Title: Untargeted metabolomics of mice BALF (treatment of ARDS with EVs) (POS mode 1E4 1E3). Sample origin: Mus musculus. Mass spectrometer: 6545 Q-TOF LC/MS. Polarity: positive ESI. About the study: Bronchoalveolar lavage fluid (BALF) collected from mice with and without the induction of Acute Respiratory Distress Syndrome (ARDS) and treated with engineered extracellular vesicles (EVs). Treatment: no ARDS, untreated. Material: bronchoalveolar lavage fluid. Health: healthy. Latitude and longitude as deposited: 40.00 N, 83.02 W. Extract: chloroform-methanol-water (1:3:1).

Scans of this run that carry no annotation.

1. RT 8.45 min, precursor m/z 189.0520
56.963   0.21 / 83.008   0.09 / 83.024   0.24 / 84.960   1.00 / 90.901   0.09 / 117.935   0.27 / 122.971   0.14 / 129.013   0.15 / 140.933   0.21 / 140.986   0.10 / 142.956   0.38 / 143.039   0.09 / 146.095   0.19 / 156.963   0.11

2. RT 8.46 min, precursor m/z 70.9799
56.988   0.12 / 70.980   1.00

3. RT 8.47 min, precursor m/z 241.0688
135.087   0.45 / 150.911   0.61 / 159.065   0.45 / 166.969   0.24 / 171.099   0.33 / 178.961   0.28 / 190.942   0.63 / 196.930   0.34 / 197.918   0.60 / 198.905   0.46 / 204.905   1.00 / 208.923   0.27 / 212.974   0.28 / 241.065   0.64

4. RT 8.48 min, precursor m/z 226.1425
84.961   0.21 / 85.064   0.12 / 90.975   0.06 / 150.961   0.09 / 160.937   0.08 / 161.925   0.05 / 162.906   0.38 / 176.957   0.05 / 180.074   0.16 / 181.098   0.16 / 194.117   1.00 / 194.931   0.05 / 208.962   0.11 / 226.140   0.21

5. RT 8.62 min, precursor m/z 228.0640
55.934   0.60 / 84.957   0.47 / 112.052   0.24 / 113.944   0.65 / 128.036   0.57 / 150.915   0.70 / 172.926   0.22 / 177.911   0.58 / 179.993   0.19 / 193.002   0.28 / 198.107   0.31 / 206.920   0.49 / 209.941   1.00 / 218.894   0.45

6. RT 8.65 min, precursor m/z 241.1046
71.084   0.97 / 83.084   0.34 / 84.959   0.75 / 153.024   0.88 / 160.896   0.47 / 160.918   1.00 / 179.091   0.38 / 182.980   0.50 / 190.948   0.63 / 191.041   0.44 / 204.903   0.63 / 208.908   0.42 / 208.943   0.98 / 241.102   0.75

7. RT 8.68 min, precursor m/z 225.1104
84.960   0.57 / 140.916   0.06 / 148.954   0.13 / 160.941   0.21 / 166.989   0.38 / 178.871   0.18 / 178.895   0.03 / 192.943   0.34 / 193.144   0.06 / 206.979   0.06 / 207.099   0.16 / 225.109   1.00

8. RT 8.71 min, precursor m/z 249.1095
88.978   0.16 / 127.005   0.24 / 138.977   0.20 / 153.038   0.28 / 154.866   0.19 / 160.990   0.41 / 179.896   0.25 / 185.963   0.18 / 187.940   0.24 / 198.930   1.00 / 204.904   0.18 / 212.947   0.27 / 216.941   0.50 / 249.111   0.71

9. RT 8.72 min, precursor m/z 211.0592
132.902   0.05 / 149.024   0.52 / 152.048   0.05 / 178.956   0.10 / 178.984   0.05 / 192.941   0.02 / 192.975   0.03 / 193.054   0.04 / 193.936   0.12 / 194.924   0.07 / 211.061   1.00

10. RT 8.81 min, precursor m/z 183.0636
74.931   0.63 / 92.992   0.38 / 103.015   0.88 / 109.100   0.71 / 118.922   0.97 / 119.009   1.00 / 125.906   0.79 / 133.024   0.90 / 136.932   0.93 / 137.903   0.69 / 147.037   0.51 / 150.970   0.42 / 164.931   0.55 / 165.092   0.47

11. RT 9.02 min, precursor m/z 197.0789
84.958   0.41 / 120.941   0.34 / 134.936   0.36 / 136.931   1.00 / 139.054   0.61 / 146.958   0.55 / 147.040   0.97 / 149.017   0.39 / 150.970   0.43 / 161.017   0.32 / 164.946   0.39 / 177.054   0.25 / 179.033   0.31 / 197.076   0.65

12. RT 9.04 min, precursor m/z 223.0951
147.116   0.05 / 172.978   0.01 / 176.989   0.02 / 179.108   0.01 / 190.880   0.04 / 190.944   0.08 / 190.982   0.05 / 194.926   0.04 / 204.884   0.01 / 205.193   0.01 / 205.952   0.02 / 206.933   0.02 / 218.931   0.01 / 223.095   1.00

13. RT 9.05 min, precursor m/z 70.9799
70.980   1.00 / 71.010   0.06 / 71.050   0.40

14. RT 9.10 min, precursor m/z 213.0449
73.076   0.19 / 84.959   0.77 / 134.942   0.28 / 135.064   0.29 / 141.020   0.20 / 141.923   0.22 / 147.020   0.50 / 151.020   0.38 / 163.019   0.52 / 177.077   0.23 / 180.984   0.29 / 181.081   0.23 / 195.030   1.00 / 213.043   0.61

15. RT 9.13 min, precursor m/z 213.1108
84.959   0.17 / 110.974   0.05 / 124.120   0.09 / 124.961   0.10 / 133.002   0.10 / 139.007   0.16 / 150.944   0.15 / 151.042   0.16 / 182.931   0.25 / 184.929   0.09 / 184.979   0.12 / 191.118   0.18 / 195.004   0.09 / 195.032   1.00

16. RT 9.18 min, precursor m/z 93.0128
60.950   0.08 / 60.985   0.03 / 63.001   0.05 / 75.001   0.05 / 77.015   0.07 / 84.960   0.06 / 93.013   1.00

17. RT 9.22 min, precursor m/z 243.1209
56.965   0.61 / 84.959   0.31 / 95.085   0.47 / 98.095   0.30 / 166.942   0.45 / 167.037   0.34 / 178.931   0.39 / 181.921   0.38 / 192.938   0.52 / 204.901   0.30 / 207.010   0.32 / 210.902   0.27 / 211.029   0.57 / 243.120   1.00

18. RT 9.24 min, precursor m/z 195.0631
58.065   0.07 / 68.982   0.10 / 76.927   0.08 / 84.960   1.00 / 124.085   0.06 / 132.970   0.10 / 134.942   0.09 / 144.962   0.05 / 147.021   0.17 / 148.960   0.13 / 163.014   0.04 / 176.953   0.10 / 177.031   0.07 / 177.047   0.08

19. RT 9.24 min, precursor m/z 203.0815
71.051   0.24 / 74.931   0.18 / 84.959   0.11 / 110.070   0.14 / 114.967   0.21 / 136.941   0.17 / 138.962   0.37 / 152.979   1.00 / 157.096   0.18 / 166.996   0.32 / 167.105   0.45 / 170.993   0.22 / 185.027   0.13 / 203.078   0.53

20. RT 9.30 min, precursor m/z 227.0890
84.959   0.10 / 98.020   0.11 / 113.058   0.05 / 136.930   0.04 / 194.936   0.31 / 194.964   0.13 / 201.927   0.16 / 208.950   0.06 / 209.055   0.12 / 209.877   0.06 / 210.935   0.20 / 218.905   0.07 / 218.947   0.15 / 227.090   1.00

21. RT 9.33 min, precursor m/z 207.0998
84.960   1.00 / 104.055   0.30 / 127.009   0.25 / 129.023   0.46 / 131.019   0.40 / 154.977   0.27 / 156.953   0.44 / 156.975   0.71 / 160.965   0.22 / 160.989   0.20 / 162.975   0.24 / 170.931   0.19 / 174.962   0.41 / 188.945   0.23

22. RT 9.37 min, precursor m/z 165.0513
56.942   0.75 / 68.982   0.34 / 75.000   0.20 / 84.960   0.21 / 86.953   0.47 / 88.968   1.00 / 100.932   0.57 / 101.009   0.29 / 102.970   0.24 / 103.015   0.62 / 117.030   0.50 / 132.903   0.36 / 132.960   0.17 / 146.959   0.20

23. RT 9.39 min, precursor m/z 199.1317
84.958   0.45 / 102.951   0.22 / 106.971   0.51 / 120.933   0.28 / 120.954   0.22 / 120.967   0.07 / 124.942   0.13 / 125.096   0.14 / 163.014   0.34 / 163.116   0.04 / 166.959   0.53 / 167.959   0.10 / 180.916   0.07 / 199.132   1.00

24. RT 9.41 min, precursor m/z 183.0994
83.974   0.19 / 95.064   0.15 / 103.013   0.21 / 107.084   0.12 / 118.929   0.23 / 118.974   0.13 / 121.007   0.16 / 132.979   0.21 / 136.932   1.00 / 150.966   0.09 / 150.993   0.14 / 151.110   0.12 / 165.035   0.21 / 183.101   0.15

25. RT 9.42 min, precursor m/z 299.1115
83.047   0.14 / 111.090   0.09 / 195.064   0.29 / 198.049   0.16 / 213.072   0.44 / 220.883   0.14 / 227.085   0.09 / 235.100   0.11 / 245.960   0.10 / 248.869   0.13 / 267.155   0.09 / 281.176   0.19 / 289.913   0.11 / 299.113   1.00

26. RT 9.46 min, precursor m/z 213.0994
67.052   0.16 / 69.069   0.09 / 84.959   0.14 / 97.013   0.11 / 109.030   0.10 / 109.101   0.20 / 127.021   0.13 / 139.024   0.16 / 143.018   0.20 / 145.906   0.11 / 177.032   0.08 / 194.986   0.13 / 195.087   0.37 / 213.098   1.00

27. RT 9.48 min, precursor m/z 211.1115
84.985   0.05 / 137.094   0.45 / 169.108   0.07 / 172.963   0.62 / 172.999   0.04 / 174.938   0.28 / 192.934   0.43 / 192.988   0.21 / 193.030   0.02 / 211.111   1.00

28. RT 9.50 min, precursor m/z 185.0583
64.976   0.20 / 69.068   0.16 / 74.933   0.17 / 88.952   0.18 / 105.010   0.16 / 120.957   0.29 / 122.969   0.55 / 134.893   0.15 / 136.985   1.00 / 137.079   0.17 / 152.980   0.33 / 166.962   0.29 / 166.994   0.33 / 182.912   0.14

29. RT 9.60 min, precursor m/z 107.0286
74.929   0.26 / 74.973   0.02 / 77.019   0.13 / 84.960   0.03 / 89.021   0.07 / 90.986   0.12 / 91.012   0.01 / 92.049   0.04 / 92.958   0.10 / 107.028   1.00

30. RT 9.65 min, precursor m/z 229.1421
56.964   0.48 / 84.961   0.24 / 96.998   0.22 / 129.012   0.41 / 133.067   0.12 / 136.933   0.22 / 151.111   0.44 / 153.056   0.26 / 160.993   0.20 / 180.990   0.18 / 183.067   0.43 / 192.952   0.22 / 211.009   0.18 / 229.141   1.00
